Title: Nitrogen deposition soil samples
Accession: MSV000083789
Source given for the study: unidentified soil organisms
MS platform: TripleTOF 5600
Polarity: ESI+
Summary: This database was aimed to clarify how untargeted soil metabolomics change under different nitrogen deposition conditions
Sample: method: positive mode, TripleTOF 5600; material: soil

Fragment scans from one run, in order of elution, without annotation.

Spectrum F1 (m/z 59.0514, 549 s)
strong (>30%): 43.0207
medium (5-30%): 41.0412 42.0118 42.0163 59.0504

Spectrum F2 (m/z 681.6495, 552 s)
strong (>30%): 381.3819 645.6244 681.6448
medium (5-30%): 100.1123 364.3568 663.6343

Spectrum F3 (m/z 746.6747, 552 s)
strong (>30%): 384.3269 401.3511 665.5979 701.6224
medium (5-30%): 683.6032 746.6830
weak (<5%): 355.2997

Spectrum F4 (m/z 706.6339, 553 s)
strong (>30%): 706.6343
medium (5-30%): 132.1010 670.6290
weak (<5%): 385.3342 386.3344 403.3570 404.3560 411.3253 540.5424 668.6202

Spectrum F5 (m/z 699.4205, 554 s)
strong (>30%): 365.3596 381.3827 382.3885 383.3869 384.3267 647.6232 663.5810 681.5828
medium (5-30%): 366.3610 399.3302

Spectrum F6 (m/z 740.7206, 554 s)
strong (>30%): 384.3275 645.6278 681.6481
medium (5-30%): 131.0876 355.3015 367.3048 381.3847 401.3572 663.6398
weak (<5%): 105.0711

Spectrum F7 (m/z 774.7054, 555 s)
strong (>30%): 665.5999 701.6210 774.7022
medium (5-30%): 74.0981 381.3842 384.3285 401.3542 645.6199 683.6116 726.6265

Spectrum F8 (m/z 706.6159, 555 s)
strong (>30%): 132.1014 706.6122
medium (5-30%): 386.3229 387.3311 670.5769 670.6221 671.5276 688.4762
weak (<5%): 123.1201 404.3611

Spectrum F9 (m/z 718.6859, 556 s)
strong (>30%): 384.3257 401.3521 665.5942 701.6151
medium (5-30%): 355.3007 666.5984 683.6065

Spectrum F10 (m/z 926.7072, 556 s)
strong (>30%): 384.3265 926.7026
medium (5-30%): 355.2975 367.3068 401.3567 665.5966
weak (<5%): 105.0726 131.0891 272.2035 873.6600

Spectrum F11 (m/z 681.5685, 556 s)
strong (>30%): 381.3841 645.6275 663.6385
medium (5-30%): 100.1134 364.3585

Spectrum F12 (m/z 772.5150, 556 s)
strong (>30%): 364.3602 381.3847 611.4311 643.4598 645.6253 710.5215
medium (5-30%): 100.1135 593.4129 675.4814 772.5259

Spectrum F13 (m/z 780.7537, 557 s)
strong (>30%): 645.6292 681.6456
medium (5-30%): 284.2950 364.3602 381.3851 479.3737 591.5224 646.6191 663.6447 745.5479

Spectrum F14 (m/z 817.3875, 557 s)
strong (>30%): 649.3876 817.3910
medium (5-30%): 645.6178
weak (<5%): 381.3763 646.6392 649.4383 682.6605 702.6115 782.5317 799.5603

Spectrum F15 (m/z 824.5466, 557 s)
strong (>30%): 807.5959 824.5467
medium (5-30%): 310.2753 478.3682 498.3318 547.4814 577.4304 789.5957 807.5333 817.3882

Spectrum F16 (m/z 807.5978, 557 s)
strong (>30%): 284.2956 807.5869
medium (5-30%): 268.1614 275.2722 399.2631 498.3075 498.3268 577.4178 577.4471
weak (<5%): 310.2755

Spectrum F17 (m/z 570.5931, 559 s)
strong (>30%): 285.2996 286.3024 287.3047
medium (5-30%): 149.0255 284.2925

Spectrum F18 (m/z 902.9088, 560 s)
strong (>30%): 284.2958 310.3112
medium (5-30%): 293.2860 593.5928 619.6099
weak (<5%): 275.2749 384.3335

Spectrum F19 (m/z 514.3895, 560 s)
strong (>30%): 165.0550 264.1586 446.3243 514.3906
medium (5-30%): 119.0490 123.0427 150.0913 196.0986 218.1554 497.3746

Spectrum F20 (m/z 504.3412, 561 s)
strong (>30%): 195.0369
medium (5-30%): 116.9687 134.9773 504.3486

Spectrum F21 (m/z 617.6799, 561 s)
strong (>30%): 308.2950 332.2909 333.2959 334.3061
medium (5-30%): 137.1276 210.1173 301.2816 310.3126 319.3104 332.3100

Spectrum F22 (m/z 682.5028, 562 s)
strong (>30%): 646.6299
medium (5-30%): 364.3532 365.3590 381.3826 382.3856 664.6389
weak (<5%): 100.1124 310.3088 665.5174

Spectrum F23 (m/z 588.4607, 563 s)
strong (>30%): 149.0230 205.0914 279.1771 553.4631 588.4537
medium (5-30%): 251.1882 279.1602 493.3912 535.3333 552.4982

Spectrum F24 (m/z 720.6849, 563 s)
strong (>30%): 667.6060 703.6216
medium (5-30%): 385.3300 386.3333 401.3582 402.3556 403.3587 411.3817 685.6065 703.6551

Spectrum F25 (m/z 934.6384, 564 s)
strong (>30%): 527.3002 693.3623 749.4269 934.6375
medium (5-30%): 415.1739 471.2365 581.2413 637.2977 675.3528 731.4158

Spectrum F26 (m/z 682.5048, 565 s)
strong (>30%): 646.6313 665.5227
medium (5-30%): 86.0976 245.1865 365.3629 381.3859 382.3897 421.3433 552.4360 664.6387

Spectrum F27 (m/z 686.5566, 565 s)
strong (>30%): 386.3413 668.6110
medium (5-30%): 339.2922 377.2943 384.3196 385.3289 387.3349 403.3619 574.4134 668.5738

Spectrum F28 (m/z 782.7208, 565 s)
strong (>30%): 455.4087
medium (5-30%): 279.2645 310.3077 363.3705 381.3749 437.3967 473.3721 574.4343 687.5057 729.5432

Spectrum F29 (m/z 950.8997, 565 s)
strong (>30%): 332.2880
medium (5-30%): 455.4058 822.5023
weak (<5%): 332.3128 623.5208

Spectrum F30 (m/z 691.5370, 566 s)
strong (>30%): 381.2942 382.3042 447.3566 691.5361
medium (5-30%): 86.0981 245.1836 332.2994 419.3720 465.3834 687.4980

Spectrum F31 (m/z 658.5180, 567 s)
strong (>30%): 467.3621 523.3926 623.4589 623.4912 640.5872
medium (5-30%): 367.2166 385.2176 385.3182 401.3434 605.4872

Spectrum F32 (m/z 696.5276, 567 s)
strong (>30%): 310.3115 660.6434 678.5905 696.5214
medium (5-30%): 147.0776 293.2872 311.3144 387.3357 396.4072 690.5235

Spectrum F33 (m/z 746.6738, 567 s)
strong (>30%): 384.3275 401.3544 665.5982 693.6241 701.6138
medium (5-30%): 412.3608 429.3824 683.6160 711.6435 729.6577

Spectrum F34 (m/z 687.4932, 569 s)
strong (>30%): 687.5007
medium (5-30%): 387.3467 522.6028 574.4224 651.5785 652.5503 669.6158
weak (<5%): 298.3450 386.3532 588.4292

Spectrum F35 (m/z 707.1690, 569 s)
strong (>30%): 707.1697
medium (5-30%): 343.0077 448.1207 689.5952
weak (<5%): 163.1431 291.2319 355.0531 358.0767 374.0941 672.1719

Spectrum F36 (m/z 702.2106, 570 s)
strong (>30%): 385.3307 666.6017
medium (5-30%): 341.0195 355.0723 371.1026 384.3265 401.3534 402.3571 429.0885 684.6140

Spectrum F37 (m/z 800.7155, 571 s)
strong (>30%): 219.1751
medium (5-30%): 665.5947 784.5205

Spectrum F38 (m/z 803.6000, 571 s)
strong (>30%): 219.1743 220.1783
medium (5-30%): 221.1807 786.5276

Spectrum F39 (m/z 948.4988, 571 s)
strong (>30%): 460.3375 542.2514 705.3156
medium (5-30%): 540.2521 541.2459 574.2925 705.2875 916.4631 916.4791 931.6678

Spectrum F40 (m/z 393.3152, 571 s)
strong (>30%): 250.1786 375.2970 393.3121
medium (5-30%): 69.0717 149.0229 150.0314 209.1331 223.1529 249.1618 268.1793

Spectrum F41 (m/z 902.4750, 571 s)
strong (>30%): 460.3331 540.2568 687.3273 902.4749
medium (5-30%): 384.3344 443.3080 515.2627 572.2845 665.5883 870.4440

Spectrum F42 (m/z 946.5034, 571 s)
strong (>30%): 460.3274 540.2571 946.4960
medium (5-30%): 540.2200 559.3048 572.2861 703.3060 703.3344 875.6395 914.4686

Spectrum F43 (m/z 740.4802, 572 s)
strong (>30%): 431.1759 645.6216 681.6589
medium (5-30%): 364.3553 381.3770 383.3932 645.6646 663.6227 663.6570 722.6156

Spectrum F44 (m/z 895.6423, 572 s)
strong (>30%): 195.0357 431.1812 683.6282 701.6155
medium (5-30%): 425.3275 636.4930 645.5942 645.6467 665.6117 842.6067

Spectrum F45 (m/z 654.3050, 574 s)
strong (>30%): 177.0558 189.1224 336.2787 449.3737 520.3907 617.4330 618.4284 619.4536 619.4928 637.4739

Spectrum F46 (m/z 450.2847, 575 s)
strong (>30%): 121.0652 133.0633 147.0797 181.0856 379.3261 415.3505
medium (5-30%): 119.0867 135.0831 349.1669 391.2159

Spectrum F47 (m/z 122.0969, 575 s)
strong (>30%): 77.0387 79.0548 106.0647 122.0953
medium (5-30%): 53.0412 81.0710 107.0716 120.0780
weak (<5%): 41.0417 66.0486

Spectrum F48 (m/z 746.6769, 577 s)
strong (>30%): 384.3247 401.3528 665.5988 701.6185
medium (5-30%): 355.3035 683.6027 693.6337 746.6858
weak (<5%): 666.6023 729.6406

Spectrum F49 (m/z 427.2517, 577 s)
strong (>30%): 164.9851 179.0010 427.2524
medium (5-30%): 194.9959 247.0656 261.0795
weak (<5%): 81.0747 147.1186 180.9794 329.1391

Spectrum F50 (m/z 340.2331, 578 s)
strong (>30%): 73.0315 89.0621 145.1237 295.2085
medium (5-30%): 44.0542 45.0390 55.0598 101.0965 133.0841 189.1580

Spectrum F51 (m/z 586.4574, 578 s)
strong (>30%): 550.5134 551.4592 568.5277
medium (5-30%): 123.1148 189.1668 293.2358 550.4811 551.4807 568.4896 586.4633

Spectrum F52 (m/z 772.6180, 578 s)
strong (>30%): 384.3308 385.3280 402.3489 666.5995 719.5576 719.6312 754.5872
medium (5-30%): 133.0839 356.3040 385.3521

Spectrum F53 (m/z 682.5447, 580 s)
strong (>30%): 646.6340 665.5234
medium (5-30%): 217.1549 381.3806 382.3880 421.3811 449.3760 566.4487 664.6429
weak (<5%): 365.3610

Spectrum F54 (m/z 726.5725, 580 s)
strong (>30%): 645.6240 681.6567 709.5522
medium (5-30%): 261.1837 381.3820 578.4637 663.6330 673.5084 681.6348 691.5295

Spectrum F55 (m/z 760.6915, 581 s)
strong (>30%): 384.3255 401.3508 665.5976 701.6155
medium (5-30%): 355.3033 666.6016 683.6105

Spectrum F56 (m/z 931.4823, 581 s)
strong (>30%): 896.4461
medium (5-30%): 404.0968 475.3452 699.4924 878.4260 931.4907
weak (<5%): 860.4310

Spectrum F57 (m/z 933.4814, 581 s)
strong (>30%): 898.4465 933.4852
medium (5-30%): 406.0908 862.4253 880.4188 880.4538
weak (<5%): 207.1381 225.1501

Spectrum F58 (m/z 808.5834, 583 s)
strong (>30%): 723.5971 723.6282 790.5386 791.5423 808.5837
medium (5-30%): 355.2993 723.5797 772.6727 773.6181 774.5839

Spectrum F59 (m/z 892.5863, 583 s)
strong (>30%): 623.4334 839.5809 856.6077 875.6538 892.5873
medium (5-30%): 399.2385 445.3793 680.5719 821.6154 857.6208

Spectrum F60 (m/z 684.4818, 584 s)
strong (>30%): 648.6256 666.6064 684.4882
medium (5-30%): 105.0698 384.3296 385.3240 402.3536 648.6534 666.5773 666.6464

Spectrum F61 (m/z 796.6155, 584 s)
strong (>30%): 227.1936 366.3813 385.3300 509.3311 725.5866 743.5997 760.6906 761.5082 761.5784 778.5259

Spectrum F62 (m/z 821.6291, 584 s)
strong (>30%): 786.6318 821.6274
medium (5-30%): 107.0863 768.5793 786.5783 796.5217 796.5944 803.5949 804.6253

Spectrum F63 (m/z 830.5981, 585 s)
strong (>30%): 473.4366 649.5074 830.6056
medium (5-30%): 455.4080 491.4368 631.4857 631.5117 777.5882 805.5339 812.5868

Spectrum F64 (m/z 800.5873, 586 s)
strong (>30%): 429.3685 461.3255 733.5172 800.5912
medium (5-30%): 319.2303 379.2844 443.3150 445.3643 715.4909 715.5175

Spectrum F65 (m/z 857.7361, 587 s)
strong (>30%): 429.3730
medium (5-30%): 312.3256

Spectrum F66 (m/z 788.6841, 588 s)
strong (>30%): 360.3245
medium (5-30%): 312.3267 451.3531 477.3571

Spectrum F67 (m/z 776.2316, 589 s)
strong (>30%): 281.0520 341.0175 355.0701 371.0996 429.0879 445.1164 503.1037 776.2264
medium (5-30%): 266.9993 297.0801

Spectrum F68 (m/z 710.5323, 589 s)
strong (>30%): 245.1864 449.3729 580.4651 693.5487
medium (5-30%): 86.0970 227.1748 358.2703 421.3781 467.3842 665.5524

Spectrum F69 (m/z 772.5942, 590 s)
strong (>30%): 693.5493
medium (5-30%): 80.0495 86.0976 245.1858 358.2738 421.3893 449.3700 467.3820 580.4647 665.5545

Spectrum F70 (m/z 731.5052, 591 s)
strong (>30%): 731.5015
medium (5-30%): 551.4819 668.6152 695.6302
weak (<5%): 415.3761 425.3842 520.4869 550.5016 569.5060 695.5116

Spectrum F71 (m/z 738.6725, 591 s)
strong (>30%): 245.1863 312.3279 427.3561 693.5462
medium (5-30%): 86.0980 421.3758 427.3345 449.3774 580.4521 693.5893

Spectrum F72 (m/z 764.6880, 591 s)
strong (>30%): 427.3573
medium (5-30%): 307.2312 338.3430 585.4549 719.5574
weak (<5%): 719.5991

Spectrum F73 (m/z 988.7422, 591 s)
strong (>30%): 329.2472 571.4384 693.5559 873.6910 873.7204 891.7141 917.6703 917.7051 953.6929 988.7477

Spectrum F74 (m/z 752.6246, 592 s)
strong (>30%): 693.5450 752.6268
medium (5-30%): 245.1858 338.3419 415.3598 421.3785 449.3813 580.4743 675.5374 717.5432

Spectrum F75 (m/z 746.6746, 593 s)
strong (>30%): 384.3253 401.3508 665.5967 701.6156
medium (5-30%): 683.6119 693.6318 746.6795
weak (<5%): 701.5359

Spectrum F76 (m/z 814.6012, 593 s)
strong (>30%): 447.3082 729.5295 814.6014
medium (5-30%): 384.3347 461.3208 711.5233 747.4990 747.5412
weak (<5%): 305.2139 411.2888

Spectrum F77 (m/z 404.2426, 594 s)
strong (>30%): 105.0696 107.0499 121.0656 133.0650 147.0813 163.0752 237.1485
medium (5-30%): 119.0840 135.0781 145.0638

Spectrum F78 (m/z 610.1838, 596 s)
strong (>30%): 266.9992 355.0710 413.3800 610.1898
medium (5-30%): 147.0629 221.0824 395.3722 574.5079 575.4779 593.4904

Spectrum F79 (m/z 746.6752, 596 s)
strong (>30%): 384.3272 401.3518 665.5942 701.6186
medium (5-30%): 683.6088
weak (<5%): 693.6215

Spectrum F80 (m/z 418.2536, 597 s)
strong (>30%): 46.0679 111.0440 129.0551 201.1079 401.2149
medium (5-30%): 55.0600 80.0467 83.0494 101.0603 183.1013

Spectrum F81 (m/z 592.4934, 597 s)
strong (>30%): 334.2439 574.4467
medium (5-30%): 258.2416 352.2537 395.3501 557.4361 557.4639 574.5197
weak (<5%): 223.2094 252.2698

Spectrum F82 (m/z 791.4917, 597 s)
strong (>30%): 729.4897
medium (5-30%): 645.5670 697.4520 723.5993 723.6145 755.6156 755.6682 791.4848
weak (<5%): 741.5438 747.4803

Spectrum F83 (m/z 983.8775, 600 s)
strong (>30%): 665.5956 983.8755
medium (5-30%): 384.3282 401.3518 683.5978 947.8534 947.8942 965.8278 965.8823

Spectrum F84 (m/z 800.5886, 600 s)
strong (>30%): 384.3268 407.2800 447.3104 729.5331 747.5347 800.5869
medium (5-30%): 389.2662 429.3007 665.5939 765.5535

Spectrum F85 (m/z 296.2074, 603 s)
strong (>30%): 45.0370 57.0733 73.0303 89.0614 101.0946 133.0863 145.1284 251.1837
medium (5-30%): 91.0631 195.1203

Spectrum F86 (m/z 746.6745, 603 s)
strong (>30%): 384.3289 665.5989 701.6191
medium (5-30%): 401.3548 683.6087 746.6771
weak (<5%): 355.3030

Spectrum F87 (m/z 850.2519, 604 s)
strong (>30%): 355.0715 371.1027 429.0903 445.1170 850.2527
medium (5-30%): 267.0023 281.0515 341.0187 705.5972 815.2057

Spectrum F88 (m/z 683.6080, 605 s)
strong (>30%): 384.3245 665.5968
medium (5-30%): 355.3024 382.3872 383.3890 401.3524 620.6230 647.6277 647.6564
weak (<5%): 381.3842

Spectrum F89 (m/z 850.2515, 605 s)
strong (>30%): 355.0693 371.1002 850.2464
medium (5-30%): 266.9990 281.0496 341.0171 429.0899 445.1192 503.1096 815.2141

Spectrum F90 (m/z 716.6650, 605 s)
strong (>30%): 358.3137 639.5844 679.5771
medium (5-30%): 375.3370 384.3254 401.3539 657.5969 680.6413 681.5952 716.6606

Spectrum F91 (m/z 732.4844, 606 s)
strong (>30%): 80.0497 105.0703 401.3498 653.4341 665.6078 701.6019
medium (5-30%): 384.3139 570.5068 701.6377 732.4799

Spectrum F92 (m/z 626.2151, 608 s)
strong (>30%): 207.0365 267.0008 355.0704 371.1035 573.5087 585.4168 591.4989 608.5471
medium (5-30%): 223.0661 445.1118

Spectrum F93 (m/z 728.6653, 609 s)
strong (>30%): 384.3262 401.3517 665.5936 705.5873
medium (5-30%): 683.5797 683.6057 728.6585
weak (<5%): 647.6267 705.5482 705.6557

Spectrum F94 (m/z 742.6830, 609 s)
strong (>30%): 384.3226 665.5935
medium (5-30%): 401.3516 544.4797 647.6442 666.5982 683.5943 683.6169 683.6447 707.5576

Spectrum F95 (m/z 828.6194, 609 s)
strong (>30%): 461.3203 828.6121
medium (5-30%): 319.2271 384.3256 743.5190 743.5587 761.5336 761.5587 793.5430
weak (<5%): 479.3314

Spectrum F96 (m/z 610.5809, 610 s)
strong (>30%): 214.2520 335.2410 355.0735 574.5680 575.4525 592.5143 592.5527 592.5786 593.4613
medium (5-30%): 95.0874

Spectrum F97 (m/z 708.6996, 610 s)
strong (>30%): 645.6302 663.6443 705.5873 705.6167
medium (5-30%): 381.3794 478.4068 646.6149 673.5155 673.6401
weak (<5%): 705.6595

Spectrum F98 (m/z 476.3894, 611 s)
strong (>30%): 80.0508
medium (5-30%): 121.0654 397.3454
weak (<5%): 147.0821 161.0939

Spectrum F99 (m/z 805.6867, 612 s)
strong (>30%): 397.3464 409.3457
medium (5-30%): 83.0865 121.0654
weak (<5%): 139.1490

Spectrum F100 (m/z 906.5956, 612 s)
strong (>30%): 623.4252 789.4926 906.6001
medium (5-30%): 397.3482 481.3164 605.4261 673.4559 821.5171 839.5320 871.5784
